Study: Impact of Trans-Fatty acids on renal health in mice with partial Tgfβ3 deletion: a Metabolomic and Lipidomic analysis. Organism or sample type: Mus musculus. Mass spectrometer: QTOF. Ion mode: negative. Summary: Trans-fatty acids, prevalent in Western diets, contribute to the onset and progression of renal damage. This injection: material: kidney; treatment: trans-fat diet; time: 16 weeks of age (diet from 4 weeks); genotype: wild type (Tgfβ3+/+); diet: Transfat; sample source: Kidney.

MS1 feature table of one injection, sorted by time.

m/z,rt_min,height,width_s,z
1029.123,17.51,1.2e3,251,1
518.039,17.51,1.1e3,28,-
368.005,17.51,9.6e2,30,-
1042.121,17.52,2.3e3,194,-
376.949,17.52,1.1e3,50,-
1026.127,17.54,1.9e3,108,-
681.579,17.54,1.4e3,13,-
449.972,17.54,1.3e3,51,-
954.106,17.54,1.1e3,113,-
748.525,17.54,1.0e3,28,-
753.477,17.56,2.1e3,13,1
1039.152,17.56,1.2e3,191,-
654.560,17.56,1.2e3,8,-
523.989,17.56,1.2e3,49,-
329.958,17.56,1.1e3,46,-
1014.141,17.56,9.5e2,54,-
858.664,17.57,1.9e3,15,-
329.030,17.57,1.7e3,54,-
883.625,17.57,1.5e3,82,-
356.030,17.57,1.3e3,60,-
598.008,17.57,1.2e3,64,-
796.554,17.57,1.0e3,24,-
1028.123,17.59,1.8e3,212,-
1027.126,17.59,1.6e3,94,-
875.687,17.61,2.6e3,43,1
1043.121,17.61,1.7e3,190,-
924.649,17.61,1.6e3,35,-
1040.127,17.64,2.4e3,204,-
890.689,17.64,1.3e3,12,-
465.920,17.64,1.1e3,73,-
144.959,17.64,9.4e2,17,-
684.615,17.66,1.8e3,12,1
859.624,17.66,1.7e3,55,-
194.923,17.66,9.7e2,35,-
848.430,17.67,2.3e3,11,1
844.681,17.67,1.9e3,12,-
829.505,17.67,1.3e3,11,1
448.977,17.67,1.1e3,54,-
838.400,17.69,1.8e3,9,1
858.458,17.69,1.6e3,9,1
129.976,17.71,1.1e3,54,-
891.627,17.71,1.1e3,16,-
199.900,17.72,2.5e3,334,-
1041.125,17.72,2.0e3,191,-
730.571,17.74,1.4e3,28,-
430.009,17.74,1.2e3,151,-
782.371,17.74,1.2e3,14,-
172.991,17.74,9.5e2,19,-
858.621,17.76,3.1e3,53,-
1180.793,17.76,1.3e3,13,-
202.929,17.76,1.3e3,256,-
188.948,17.76,1.2e3,23,-
768.532,17.76,1.1e3,16,-
780.371,17.76,1.1e3,16,-
192.930,17.76,9.5e2,44,-
786.449,17.77,2.9e3,20,1
796.478,17.77,2.7e3,18,1
876.623,17.77,1.5e3,17,1
776.420,17.77,9.5e2,12,-
737.592,17.79,1.2e3,25,-
756.508,17.81,1.7e3,17,-
1054.147,17.81,1.4e3,190,-
680.575,17.82,1.3e3,13,-
790.531,17.84,2.0e3,25,-
753.506,17.84,1.5e3,21,1
707.594,17.84,1.5e3,18,1
777.554,17.84,1.4e3,14,-
806.369,17.84,1.2e3,13,-
1181.795,17.84,9.5e2,9,-
777.509,17.86,1.7e3,10,1
689.536,17.86,1.6e3,14,1
225.006,17.86,1.1e3,21,-
681.577,17.86,1.1e3,9,1
1070.701,17.86,9.9e2,15,-
854.672,17.87,3.0e3,16,-
1053.149,17.87,2.7e3,164,-
791.526,17.87,2.6e3,15,1
804.371,17.87,1.3e3,14,-
822.433,17.87,1.1e3,12,-
392.976,17.87,1.0e3,18,-
144.959,17.87,1.0e3,57,-
139.891,17.87,9.7e2,16,-
812.454,17.89,2.1e3,15,1
848.510,17.89,9.4e2,9,-
213.916,17.91,9.5e2,14,-
243.890,17.92,1.6e3,336,-
299.027,17.92,1.1e3,39,-
780.584,17.94,1.5e3,45,-
834.524,17.96,9.9e2,23,-
793.615,17.97,1.6e3,50,-
710.630,17.99,1.5e3,18,1
874.698,18.02,2.1e3,11,-
754.575,18.04,1.9e3,27,-
803.576,18.04,1.1e3,15,-
867.631,18.06,1.4e3,53,-
97.946,18.06,9.4e2,8,-
976.584,18.07,1.6e3,30,-
96.939,18.07,1.1e3,34,-
188.949,18.07,9.4e2,11,-
1018.739,18.09,2.6e3,12,1
962.606,18.09,9.5e2,26,-
236.947,18.09,9.5e2,28,-
977.588,18.11,1.6e3,31,-
863.686,18.11,1.2e3,18,-
327.184,18.12,1.2e3,148,-
771.639,18.12,1.1e3,24,-
481.972,18.12,9.8e2,27,-
755.577,18.12,9.7e2,22,-
366.906,18.14,1.1e3,77,-
967.632,18.16,1.5e3,33,-
974.616,18.16,1.1e3,21,-
68.996,18.16,1.1e3,36,-
834.665,18.19,1.7e3,31,-
812.540,18.19,1.0e3,57,-
92.902,18.19,1.0e3,38,-
393.172,18.21,9.6e2,74,-
129.936,18.22,1.5e3,181,-
282.010,18.22,1.0e3,15,-
872.683,18.24,1.4e3,13,1
123.878,18.24,9.9e2,28,-
968.635,18.26,1.0e3,17,-
786.456,18.27,1.0e3,8,-
398.034,18.27,1.0e3,63,-
766.399,18.29,1.3e3,14,-
1044.119,18.29,1.3e3,211,-
768.399,18.29,1.1e3,9,-
1030.115,18.29,1.1e3,88,-
218.869,18.31,2.3e3,118,-
776.428,18.31,1.8e3,15,-
1097.195,18.31,1.3e3,193,-
678.604,18.34,2.6e3,14,1
99.945,18.37,1.4e3,8,-
826.444,18.39,3.2e3,12,1
355.988,18.39,1.2e3,240,-
198.892,18.39,1.1e3,166,-
816.415,18.41,2.8e3,12,1
836.473,18.41,2.0e3,14,1
807.520,18.44,1.6e3,14,-
656.575,18.44,9.8e2,9,-
755.493,18.46,2.2e3,10,1
620.599,18.46,9.7e2,5,-
683.595,18.49,1.2e3,18,-
322.888,18.51,1.2e3,27,-
188.944,18.52,1.0e3,11,-
176.909,18.52,1.0e3,45,-
818.628,18.54,1.1e3,52,-
534.019,18.56,1.9e3,333,-
158.939,18.61,1.2e3,64,-
1087.161,18.61,9.5e2,74,-
218.884,18.62,1.0e3,29,-
236.948,18.67,1.0e3,8,-
895.945,18.67,1.0e3,181,-
927.669,18.69,9.7e2,68,-
988.621,18.69,9.3e2,65,-
114.949,18.71,1.2e3,239,-
682.592,18.71,1.2e3,10,-
402.976,18.71,9.9e2,44,-
503.067,18.74,9.7e2,7,-
1003.603,18.76,1.3e3,69,-
818.068,18.76,1.2e3,340,-
90.998,18.76,1.2e3,22,-
812.475,18.76,1.1e3,14,-
713.594,18.76,1.1e3,17,-
533.021,18.77,2.6e3,413,-
802.446,18.77,2.1e3,14,1
792.416,18.77,1.7e3,16,-
993.648,18.79,1.4e3,68,1
202.930,18.79,1.4e3,56,-
794.414,18.79,1.2e3,10,-
1002.598,18.82,1.3e3,65,-
804.446,18.82,1.0e3,8,-
255.941,18.84,1.5e3,199,-
110.980,18.84,1.0e3,85,-
356.029,18.86,1.4e3,191,-
225.916,18.87,1.4e3,366,-
467.917,18.87,1.1e3,101,-
139.891,18.92,1.1e3,54,-
858.616,18.92,9.7e2,15,-
325.004,18.94,9.5e2,14,-
952.108,18.96,1.2e3,415,-
448.975,18.97,1.6e3,243,-
368.006,18.97,1.5e3,93,-
188.948,18.97,1.2e3,5,-
218.884,18.99,1.1e3,18,-
781.508,19.02,3.2e3,12,1
1111.175,19.02,1.9e3,186,-
709.609,19.02,1.9e3,13,1
682.591,19.02,1.5e3,13,1
218.868,19.04,2.0e3,18,-
646.613,19.04,1.3e3,12,-
239.905,19.04,9.7e2,23,-
820.064,19.04,9.7e2,155,-
877.700,19.06,1.4e3,46,-
1096.194,19.06,1.4e3,210,-
1110.174,19.09,1.9e3,187,-
255.010,19.09,1.9e3,212,-
99.945,19.09,1.2e3,33,-
369.012,19.09,9.5e2,64,-
712.645,19.11,2.2e3,14,1
523.989,19.11,1.5e3,225,-
